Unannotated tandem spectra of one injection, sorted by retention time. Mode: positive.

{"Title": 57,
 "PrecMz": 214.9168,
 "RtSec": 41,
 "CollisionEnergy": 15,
 "ms2": [[96.0830,87],[96.9284,91],[128.0614,70],[130.0846,100]]}

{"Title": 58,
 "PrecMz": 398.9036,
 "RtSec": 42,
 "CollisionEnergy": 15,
 "ms2": [[82.9998,27],[112.8954,99],[114.8934,42],[140.0256,31],[170.9385,52],[176.9304,23],[176.9349,25],[180.8878,21],[187.9509,56],[196.8660,94],[196.8717,70],[196.8816,100],[198.8645,24],[201.9305,58],[212.8439,91],[212.8501,42],[212.8853,21],[213.0550,24],[214.1139,20],[214.8515,25],[233.2039,32],[236.9363,24],[256.9997,41],[259.9645,32],[266.8813,28],[273.9206,28],[282.2980,24],[282.8181,42],[304.8272,32],[338.7668,44],[358.0709,20]]}

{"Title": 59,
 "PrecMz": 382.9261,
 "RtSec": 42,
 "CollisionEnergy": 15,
 "ms2": [[112.8973,100],[114.8908,16],[132.9664,18],[140.0651,32],[142.1741,15],[156.0439,23],[163.9663,45],[185.9564,16],[186.9128,17],[186.9632,18],[196.8739,16],[198.8707,31],[198.8829,34],[203.9776,14],[212.8553,58],[212.9814,15],[223.0248,43],[232.9221,26],[250.9048,18],[251.0322,63],[293.0233,27],[295.1012,18],[313.2060,23]]}

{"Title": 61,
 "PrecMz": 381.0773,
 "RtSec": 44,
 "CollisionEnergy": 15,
 "ms2": [[50.9435,14],[63.9075,14],[70.0826,12],[83.0900,14],[92.8727,13],[94.0835,14],[95.0803,15],[98.9637,16],[108.0654,16],[120.8506,18],[128.9080,16],[130.1039,17],[136.9400,16],[144.1353,15],[160.8799,16],[171.8911,15],[180.9599,15],[184.8539,13],[192.0082,19],[195.2084,14],[196.1525,15],[200.2035,18],[234.8017,16],[234.9618,24],[247.1243,16],[262.2387,15],[267.0633,13],[289.8889,15],[300.9194,14],[336.3882,14],[338.7934,17],[348.2421,13],[350.6630,15],[366.1234,15],[367.7913,22],[381.0811,100]]}

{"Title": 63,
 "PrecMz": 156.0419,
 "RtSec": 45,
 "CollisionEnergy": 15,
 "ms2": [[54.0329,66],[83.0603,62],[86.0585,56],[102.0561,42],[109.0738,92],[110.0711,100],[111.0569,43],[114.0543,51],[136.1101,51],[145.8620,49],[156.0441,96]]}

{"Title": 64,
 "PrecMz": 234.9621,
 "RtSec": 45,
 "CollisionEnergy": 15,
 "ms2": [[91.0558,36],[93.0445,57],[112.0588,55],[114.0650,28],[124.0885,57],[133.0758,36],[156.0451,57],[165.1033,100],[188.8089,42],[193.0971,36],[209.8911,53]]}

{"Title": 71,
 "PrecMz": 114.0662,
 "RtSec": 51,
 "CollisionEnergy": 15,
 "ms2": [[113.0215,57],[114.0674,100]]}

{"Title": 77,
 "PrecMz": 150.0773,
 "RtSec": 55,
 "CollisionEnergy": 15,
 "ms2": [[80.0474,10],[81.0478,3],[82.0400,4],[94.0400,9],[94.0619,5],[95.0127,8],[107.0607,8],[107.0656,5],[109.0518,13],[109.0788,10],[110.0312,6],[114.0278,4],[119.0311,5],[121.0659,5],[121.0774,9],[134.0359,10],[134.0851,4],[135.0312,23],[135.0489,6],[136.0192,7],[136.0352,4],[136.0493,8],[136.1295,5],[150.0768,100]]}

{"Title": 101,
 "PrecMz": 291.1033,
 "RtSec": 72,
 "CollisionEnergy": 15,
 "ms2": [[72.0814,61],[79.0563,46],[84.0796,37],[91.0556,40],[110.0606,71],[113.0697,39],[115.0539,50],[121.9717,42],[123.0460,67],[124.0774,63],[128.0684,51],[132.0397,39],[135.0444,35],[136.0744,53],[140.1115,37],[147.0430,100],[150.0401,39],[154.0953,43],[157.0768,41],[160.0637,58],[161.0726,69],[167.0507,61],[170.0273,36],[172.1054,71],[176.0790,48],[196.0562,43],[201.1052,52],[202.0825,44],[204.0990,42],[205.0708,39],[208.1122,46],[212.1230,44],[230.1390,45],[235.1496,45],[248.1466,48],[251.1124,41]]}

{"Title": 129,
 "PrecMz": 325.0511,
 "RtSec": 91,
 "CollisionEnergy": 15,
 "ms2": [[67.0533,36],[81.0192,42],[83.0501,36],[83.0612,34],[84.0779,51],[84.0835,55],[91.0509,40],[118.0510,61],[122.0609,38],[126.0915,58],[129.0173,40],[135.0208,35],[135.0316,54],[152.0661,51],[155.0518,38],[163.0499,46],[164.0570,93],[164.0811,68],[178.0897,100],[180.1007,51],[184.1087,38],[189.0392,41],[197.0928,40],[206.0887,88],[210.0432,56],[211.1027,64],[218.0473,40],[220.0491,46],[222.0325,60],[223.1254,39],[224.1007,62],[232.0787,36],[240.0805,56],[244.1442,40],[255.1452,42],[285.1530,49]]}

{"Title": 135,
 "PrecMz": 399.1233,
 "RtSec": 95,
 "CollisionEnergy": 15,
 "ms2": [[85.0763,7],[100.0208,9],[110.0985,6],[111.0914,7],[114.9581,7],[116.0497,6],[129.1000,7],[134.0943,8],[136.0616,10],[148.1113,11],[152.9858,11],[156.8908,7],[165.0639,6],[170.9972,6],[172.0738,7],[183.1135,6],[186.1204,9],[192.0793,6],[217.0084,6],[219.0565,7],[222.0745,7],[223.0914,7],[234.0472,6],[243.1754,6],[256.0904,7],[266.1276,7],[287.8629,6],[304.0300,8],[304.9862,6],[333.2401,6],[340.2249,7],[355.2508,6],[381.1101,11],[385.1817,11],[399.1198,70],[399.1263,100]]}

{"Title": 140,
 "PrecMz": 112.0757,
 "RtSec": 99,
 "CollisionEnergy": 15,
 "ms2": [[94.0298,69],[112.0774,100]]}

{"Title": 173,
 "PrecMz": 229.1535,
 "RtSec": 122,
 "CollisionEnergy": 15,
 "ms2": [[82.0618,52],[84.0459,52],[91.0541,39],[97.0390,42],[103.0543,46],[111.9864,59],[115.0513,80],[116.0705,66],[117.0572,46],[127.0546,45],[128.0500,80],[130.0622,42],[130.0684,60],[131.0497,45],[131.0581,66],[133.0755,100],[134.0962,78],[136.0767,54],[147.0930,48],[155.0654,68],[157.0769,40],[160.1005,51],[166.0611,46],[167.0738,54],[168.0498,42],[168.0798,96],[172.0823,50],[176.1091,51],[177.1282,42],[184.0540,68],[184.0749,39],[184.0986,43],[185.1259,41],[186.0919,47],[186.0978,40],[212.1103,45]]}

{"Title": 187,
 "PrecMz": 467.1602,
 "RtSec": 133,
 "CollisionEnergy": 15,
 "ms2": [[59.9620,10],[83.9147,7],[91.8854,3],[121.0371,5],[201.2450,4],[261.1191,31],[262.1211,3],[305.1087,100],[306.1114,15],[307.1136,2],[375.2779,4],[467.1593,27]]}

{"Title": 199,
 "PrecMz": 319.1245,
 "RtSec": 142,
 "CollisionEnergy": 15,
 "ms2": [[52.9298,62],[54.9986,37],[71.0464,47],[81.0218,34],[96.0803,42],[99.1050,100],[99.9160,49],[103.0522,44],[116.0486,39],[117.0682,47],[118.0690,48],[124.0064,43],[130.0654,62],[131.0849,37],[138.1317,36],[142.0683,40],[144.0444,39],[147.0539,51],[153.0662,45],[160.0590,37],[165.0036,35],[169.1380,43],[189.0523,61],[189.1630,42],[208.2185,42],[211.0181,39],[214.1294,54],[219.8197,62],[231.1118,52],[234.1380,38],[235.1613,40],[248.1186,38],[283.1644,42],[301.1174,75],[304.1555,42],[319.1281,36]]}

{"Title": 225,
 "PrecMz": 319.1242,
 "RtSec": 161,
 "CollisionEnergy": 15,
 "ms2": [[72.0847,51],[84.0818,50],[85.0282,62],[97.0640,46],[105.0597,46],[106.0643,57],[107.0482,100],[113.0238,58],[117.0690,70],[118.0656,56],[120.0910,45],[122.1028,49],[132.0836,50],[141.0169,61],[142.0748,48],[156.0789,61],[157.0771,65],[159.0944,83],[159.1120,52],[160.1094,69],[161.1037,46],[163.0532,76],[187.1062,51],[188.0500,52],[189.0134,50],[189.0189,45],[199.1080,46],[200.1005,61],[202.9050,64],[217.1323,55],[221.0865,50],[227.0741,77],[234.1083,67],[234.1145,50],[234.1910,45],[301.1523,65]]}

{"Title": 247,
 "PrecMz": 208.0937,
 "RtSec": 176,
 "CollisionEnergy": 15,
 "ms2": [[52.9273,61],[62.8897,39],[73.8740,36],[74.0911,41],[76.0310,100],[78.9904,54],[91.0557,46],[95.1307,48],[102.9940,43],[103.0548,67],[113.0557,40],[114.9826,58],[115.0525,51],[116.0544,43],[117.0588,48],[118.0679,52],[119.0054,39],[123.0799,40],[123.0934,48],[123.9363,47],[125.0106,37],[128.9104,39],[133.0568,55],[135.0603,70],[138.8646,38],[146.0574,38],[148.9064,36],[149.1386,52],[156.9603,63],[159.1009,43],[160.0104,51],[169.8744,43],[171.9806,44],[181.0882,52],[193.0709,63],[200.8263,47]]}

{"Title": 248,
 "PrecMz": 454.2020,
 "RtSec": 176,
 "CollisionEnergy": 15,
 "ms2": [[132.9969,1],[133.0651,1],[133.9801,1],[185.0953,1],[195.0321,4],[195.1120,2],[204.0655,1],[218.0895,1],[220.1009,1],[227.0324,2],[228.0496,1],[228.1396,2],[239.1232,1],[263.1259,1],[274.1376,2],[277.1375,1],[277.1805,1],[287.1579,1],[292.1512,4],[295.0983,1],[296.1461,1],[324.9288,1],[326.2253,1],[336.1615,2],[349.2050,1],[366.1524,1],[367.1416,2],[379.1698,2],[381.2992,1],[398.1843,1],[429.1306,1],[437.1441,1],[437.2054,1],[438.2039,1],[446.8483,1],[454.2013,100]]}

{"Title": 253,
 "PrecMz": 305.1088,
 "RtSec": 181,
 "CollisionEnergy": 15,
 "ms2": [[51.9181,39],[54.8938,64],[77.0385,43],[84.0809,55],[91.0541,38],[98.1325,51],[105.0349,82],[117.0690,49],[117.0755,48],[120.1004,38],[129.1065,57],[130.0484,39],[130.0668,39],[132.9969,61],[133.1040,52],[134.0953,100],[136.0767,65],[137.1189,38],[146.0202,44],[156.0792,52],[156.8202,58],[164.0701,57],[177.1361,70],[183.1312,65],[188.1068,44],[190.0806,39],[203.1752,40],[210.2329,45],[220.1483,52],[245.9659,38],[258.0422,39],[261.1175,58],[265.1555,70],[286.1810,55],[288.9709,40],[305.1130,69]]}

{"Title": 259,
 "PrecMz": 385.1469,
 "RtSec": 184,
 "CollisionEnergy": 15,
 "ms2": [[56.9659,2],[67.9799,4],[96.9845,7],[134.0270,3],[138.0576,3],[139.0429,7],[139.0582,3],[154.0538,3],[168.0689,100],[169.0649,2],[169.0719,7],[186.0806,11],[209.1134,55],[210.1174,7],[211.1208,3],[212.0591,42],[213.0648,2],[297.1830,4],[341.1768,2],[385.1423,4]]}

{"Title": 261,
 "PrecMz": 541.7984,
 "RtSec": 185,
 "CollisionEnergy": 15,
 "ms2": [[70.0652,100],[98.9727,36],[98.9778,36],[112.1108,60],[144.0835,39],[151.0389,40],[153.0195,35],[156.0726,40],[159.0885,38],[168.0672,36],[169.0972,87],[200.1383,45],[211.1228,31],[215.1384,40],[225.1008,39],[227.1199,47],[251.0957,68],[256.1429,50],[265.1520,48],[281.2076,63],[282.2049,39],[282.2145,32],[283.1387,66],[284.1420,67],[312.0948,34],[341.1619,37],[364.1860,34],[366.1580,38],[369.1774,42],[369.1880,64],[370.1814,45],[397.9149,35],[399.2397,36],[443.1734,38],[464.0791,36],[541.7936,72]]}

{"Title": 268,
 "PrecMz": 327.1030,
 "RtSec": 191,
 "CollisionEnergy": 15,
 "ms2": [[65.0387,57],[91.0548,54],[96.0896,48],[114.0644,77],[122.0368,49],[126.0922,62],[127.0210,95],[133.0650,54],[135.1149,57],[141.0252,69],[141.0734,57],[142.0871,49],[149.0603,100],[151.0752,56],[156.0767,82],[165.0934,48],[166.0685,64],[167.8569,59],[169.0868,62],[179.1602,48],[184.0464,48],[186.1108,95],[208.0645,59],[209.1178,57],[214.1608,51],[217.0967,51],[219.0266,52],[227.1377,69],[237.0869,48],[242.1132,64],[255.1041,59],[272.1264,51],[281.1875,80],[282.1467,65],[295.0543,49],[311.2363,58]]}

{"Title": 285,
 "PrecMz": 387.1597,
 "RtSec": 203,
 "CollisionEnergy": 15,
 "ms2": [[103.0515,2],[119.0876,2],[125.0074,2],[139.0734,3],[163.0363,4],[165.0669,3],[173.0656,2],[174.0759,3],[176.9807,3],[186.0203,2],[186.0456,3],[198.0908,2],[200.0378,6],[200.1289,2],[201.0620,3],[211.1361,3],[211.1451,3],[221.9340,2],[224.1541,2],[225.0765,3],[225.1091,100],[226.1085,10],[230.0973,4],[235.1997,2],[244.0296,2],[262.0332,2],[273.1337,2],[285.0089,2],[285.8323,3],[294.1167,3],[316.2029,2],[340.9935,2],[362.9909,3],[370.1721,3],[379.3502,3],[387.1589,46]]}

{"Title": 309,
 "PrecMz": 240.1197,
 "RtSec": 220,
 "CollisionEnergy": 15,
 "ms2": [[79.0531,99],[83.9648,54],[94.0656,39],[103.0533,32],[105.0345,60],[105.0703,67],[114.9480,39],[115.0442,31],[115.0565,63],[118.0743,63],[122.9755,29],[123.1184,60],[124.0744,60],[128.0137,34],[129.0365,100],[132.0810,39],[137.0602,45],[139.0088,49],[151.0072,37],[151.1242,32],[152.0727,36],[153.0405,92],[154.0653,32],[155.0763,31],[155.9893,29],[164.0630,35],[166.0098,41],[168.0691,29],[172.0762,49],[176.0503,41],[180.1359,46],[182.0972,37],[184.0770,56],[198.0921,59],[198.8321,51],[237.0323,93]]}

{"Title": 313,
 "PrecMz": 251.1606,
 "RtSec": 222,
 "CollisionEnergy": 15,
 "ms2": [[57.9480,38],[69.9545,37],[83.0123,46],[91.0550,68],[105.0685,60],[105.0730,54],[107.0869,56],[113.0446,39],[119.0565,69],[121.0622,48],[123.0828,52],[131.0883,60],[134.0576,46],[137.0244,44],[138.8190,38],[141.0695,79],[149.0238,42],[149.1290,51],[152.0632,41],[162.0560,48],[163.0404,52],[165.0212,41],[168.0327,55],[174.0901,40],[181.0527,50],[191.1032,43],[193.0851,37],[194.0720,47],[195.0728,58],[199.0726,100],[205.1224,71],[207.2600,97],[212.0416,64],[212.0511,39],[216.9461,53],[227.0704,48]]}

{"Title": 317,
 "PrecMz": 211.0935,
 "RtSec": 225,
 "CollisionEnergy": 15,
 "ms2": [[77.0366,44],[84.9590,45],[91.0514,50],[93.0724,48],[95.0866,56],[98.0950,100],[106.0634,33],[114.9952,48],[121.0995,44],[126.0545,52],[127.0517,50],[128.0545,36],[128.0632,46],[129.0519,84],[129.0691,32],[135.0301,30],[140.0597,35],[140.9846,44],[143.0500,98],[151.0530,86],[153.0201,39],[154.0642,40],[154.0736,46],[155.0857,46],[157.0633,40],[164.1169,38],[167.0707,87],[167.0786,61],[168.0818,44],[168.1372,56],[169.0641,38],[170.1080,38],[171.0459,56],[186.9261,40],[188.0161,38],[192.1296,62]]}

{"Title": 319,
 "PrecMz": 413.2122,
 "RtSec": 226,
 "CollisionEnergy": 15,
 "ms2": [[56.0134,1],[123.1156,2],[135.0121,2],[140.0569,2],[153.0203,2],[153.0251,3],[157.1000,1],[161.0310,2],[163.0389,2],[163.0440,4],[164.0472,2],[165.0593,1],[181.0532,4],[185.0802,1],[189.8513,1],[191.0400,1],[191.1447,1],[201.0368,2],[209.0480,33],[210.0508,3],[225.0791,1],[227.0593,26],[228.0600,3],[228.0675,1],[237.1082,36],[237.1778,2],[238.1087,2],[239.1121,1],[239.1633,1],[295.1826,1],[330.2224,1],[378.2775,1],[395.2002,14],[395.2125,2],[396.2071,6],[413.2115,100]]}

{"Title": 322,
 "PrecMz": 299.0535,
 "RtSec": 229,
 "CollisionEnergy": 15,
 "ms2": [[84.0807,100],[87.9965,50],[91.0553,45],[115.0535,99],[119.0482,40],[129.0325,45],[129.9971,37],[131.0461,80],[137.0602,45],[143.0791,49],[144.0559,54],[145.0777,51],[150.0393,54],[157.1003,66],[159.0802,45],[181.0852,51],[187.0986,41],[200.1811,49],[204.0407,66],[216.0578,72],[224.0423,46],[232.7767,44],[234.0439,59],[241.0565,40],[241.1009,43],[241.1166,38],[254.0823,60],[255.1786,39],[256.1369,39],[258.0509,38],[265.0690,41],[268.0892,62],[269.0442,55],[271.1060,71],[296.9683,49],[299.0555,45]]}

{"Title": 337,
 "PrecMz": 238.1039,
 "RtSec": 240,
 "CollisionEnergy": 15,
 "ms2": [[53.0032,45],[53.9948,58],[67.0804,43],[72.0191,44],[73.9360,45],[76.0271,74],[77.0388,75],[81.0699,43],[97.0466,55],[97.9683,52],[100.8706,43],[101.8564,42],[105.0702,90],[107.0876,54],[109.9664,48],[110.1139,47],[115.0536,48],[123.0819,55],[126.9407,66],[127.8752,43],[131.0468,42],[134.0941,100],[135.1135,42],[144.8207,47],[147.0109,48],[148.1494,42],[149.0584,45],[150.1358,43],[162.0105,49],[165.0737,55],[171.0959,49],[173.1389,58],[190.1054,52],[193.0880,53],[204.2112,82],[215.1121,57]]}

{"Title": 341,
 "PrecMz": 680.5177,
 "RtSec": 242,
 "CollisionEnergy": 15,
 "ms2": [[121.0850,40],[129.1040,46],[136.0767,41],[165.0888,53],[168.0623,41],[190.1260,42],[199.1116,42],[211.0580,48],[229.1283,41],[238.1068,37],[240.1014,44],[248.1200,57],[254.1476,69],[254.1615,37],[262.1240,57],[288.1167,37],[291.0249,37],[293.1174,60],[329.0828,44],[332.0820,43],[360.1863,37],[372.0971,79],[403.0498,51],[409.1888,38],[414.1866,38],[419.1741,37],[423.1930,37],[429.2097,45],[441.5352,38],[551.2333,42],[553.1613,47],[565.7185,48],[616.2301,53],[629.2247,42],[640.1815,91],[657.5125,100]]}

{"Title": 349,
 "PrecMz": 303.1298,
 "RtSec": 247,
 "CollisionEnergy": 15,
 "ms2": [[87.0995,5],[87.9651,7],[97.9474,5],[120.0866,6],[128.9048,6],[129.0659,10],[130.9061,4],[133.1002,6],[139.0064,5],[149.0785,5],[161.0094,5],[175.0420,5],[188.1071,4],[192.0658,4],[195.0060,5],[198.0915,6],[198.1025,4],[202.1259,5],[203.0665,6],[211.0662,5],[215.1117,17],[215.1182,28],[215.8608,5],[216.0983,19],[225.1997,6],[227.8870,5],[242.0489,4],[246.1472,7],[249.0497,5],[249.0592,5],[261.1227,5],[261.8139,4],[262.1216,4],[274.0718,4],[290.0409,4],[303.1299,100]]}

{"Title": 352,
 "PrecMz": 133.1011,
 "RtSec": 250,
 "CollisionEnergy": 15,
 "ms2": [[79.0542,91],[104.0496,88],[106.0656,79],[133.0976,100]]}

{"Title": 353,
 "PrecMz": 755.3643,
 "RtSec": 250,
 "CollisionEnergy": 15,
 "ms2": [[119.9169,53],[140.0580,73],[162.0235,49],[167.0931,50],[243.0913,44],[267.0951,54],[281.0844,40],[290.1342,36],[310.1705,34],[319.7027,58],[385.1325,69],[394.1334,35],[445.2052,35],[461.2513,76],[484.6682,36],[559.6222,41],[562.7613,40],[575.2633,53],[577.7922,40],[597.6447,58],[598.8199,64],[599.9006,40],[604.2609,62],[616.2785,37],[619.7775,80],[623.3040,40],[638.5635,68],[652.6501,57],[662.3389,50],[670.6401,83],[671.3337,36],[686.9810,44],[702.8964,100],[704.3242,67],[726.9147,43],[753.4285,63]]}

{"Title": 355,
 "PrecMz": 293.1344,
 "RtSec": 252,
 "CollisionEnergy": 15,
 "ms2": [[74.0055,6],[74.9277,6],[75.0055,13],[77.9912,17],[84.0815,12],[84.9263,7],[90.0257,7],[93.0707,7],[100.0886,7],[123.9968,6],[125.0587,8],[126.0553,13],[131.0892,8],[132.9015,6],[134.9888,8],[142.1431,7],[144.9408,6],[147.0803,6],[148.0756,7],[153.0645,8],[165.0230,8],[180.7905,9],[191.0401,8],[207.1355,8],[218.1539,6],[218.8321,8],[222.1032,6],[232.9850,6],[234.1604,8],[240.8700,6],[242.0709,12],[261.1461,9],[263.1288,9],[278.1220,6],[293.1320,100],[293.1383,65]]}

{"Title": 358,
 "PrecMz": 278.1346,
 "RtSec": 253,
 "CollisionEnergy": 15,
 "ms2": [[96.0814,50],[99.0833,64],[105.0718,53],[120.0410,39],[120.0842,55],[128.0610,78],[132.0775,54],[133.9822,71],[135.0382,45],[135.0793,43],[136.9924,72],[142.0779,42],[149.1330,63],[149.9028,42],[150.0393,45],[151.0429,39],[152.1535,58],[157.0670,57],[160.0749,100],[175.0198,55],[175.0849,63],[182.0091,41],[185.0528,51],[192.0092,50],[193.0546,55],[194.0063,38],[202.0511,61],[205.1354,57],[207.9159,54],[209.1134,71],[210.0856,38],[217.1672,45],[235.1871,67],[245.0909,41],[250.1082,42],[278.1349,88]]}

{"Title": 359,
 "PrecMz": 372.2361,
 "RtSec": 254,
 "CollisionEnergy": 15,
 "ms2": [[81.0683,20],[83.0843,20],[95.0849,22],[120.0820,21],[129.0741,38],[130.9481,20],[133.1003,30],[135.0106,26],[135.0909,20],[139.1130,24],[144.1037,48],[145.0499,29],[157.0776,20],[164.0390,21],[176.9791,31],[178.9937,24],[183.1045,29],[188.1176,30],[189.0461,22],[195.0903,25],[199.9732,35],[207.0335,22],[212.0288,20],[212.0797,21],[216.1285,33],[228.1070,20],[233.0661,23],[235.0822,34],[268.9952,25],[285.1059,22],[289.1023,21],[290.0946,24],[309.0961,24],[313.0625,22],[327.1164,24],[372.2343,100]]}

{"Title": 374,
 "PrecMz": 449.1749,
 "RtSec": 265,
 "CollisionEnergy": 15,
 "ms2": [[119.0483,2],[120.0815,3],[121.0638,4],[121.0679,2],[140.0735,3],[146.0986,2],[147.9825,2],[148.9926,4],[149.0592,4],[164.0420,3],[182.0871,3],[187.0011,3],[187.0740,2],[203.0506,2],[217.0587,2],[226.0750,2],[251.7736,4],[258.0421,3],[265.0919,2],[271.0559,6],[272.1324,3],[273.0656,2],[274.1092,2],[277.1352,3],[277.1716,6],[291.1534,5],[299.0571,2],[303.0095,2],[310.1163,2],[317.7939,2],[320.1321,2],[328.8062,2],[339.0602,2],[411.9417,2],[422.0792,4],[449.1741,100]]}

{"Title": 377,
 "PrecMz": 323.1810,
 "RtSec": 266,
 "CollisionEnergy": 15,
 "ms2": [[68.9985,96],[81.9507,50],[89.0397,50],[91.0496,86],[93.0704,100],[98.9749,64],[117.1556,50],[126.9501,73],[128.0488,54],[131.0494,57],[139.9778,50],[166.9990,62],[167.9437,79],[174.1855,54],[186.0788,50],[193.0942,50],[206.0612,79],[207.1059,89],[209.1808,59],[221.0431,54],[229.1340,66],[236.9179,61],[238.1001,71],[240.0804,52],[242.1573,68],[244.0943,61],[252.1031,63],[253.1660,62],[255.0857,71],[259.0981,70],[262.0500,66],[262.1165,57],[263.1573,73],[281.0328,73],[290.1758,86],[294.1015,50]]}

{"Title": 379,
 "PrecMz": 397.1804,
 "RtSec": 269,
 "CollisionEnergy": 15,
 "ms2": [[185.0400,1],[220.0748,1],[397.1812,100]]}

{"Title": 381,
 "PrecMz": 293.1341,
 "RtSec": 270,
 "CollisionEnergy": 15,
 "ms2": [[60.9007,57],[95.0758,34],[105.0730,58],[114.8459,56],[119.0852,40],[127.0215,38],[128.0229,56],[132.0056,37],[133.0975,37],[137.9920,36],[145.0670,50],[146.0954,40],[158.0404,53],[158.0931,36],[164.0474,37],[165.0933,46],[170.0617,36],[186.1305,46],[191.1551,100],[200.9933,40],[201.0020,50],[207.0707,41],[213.0713,44],[214.0683,40],[236.1078,64],[237.0940,38],[238.0934,44],[239.0586,47],[250.1219,40],[252.0761,36],[259.8994,37],[263.0671,41],[266.0852,40],[276.1499,40],[276.1606,37],[277.1351,40]]}

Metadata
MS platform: Waters SYNAPT G2-S
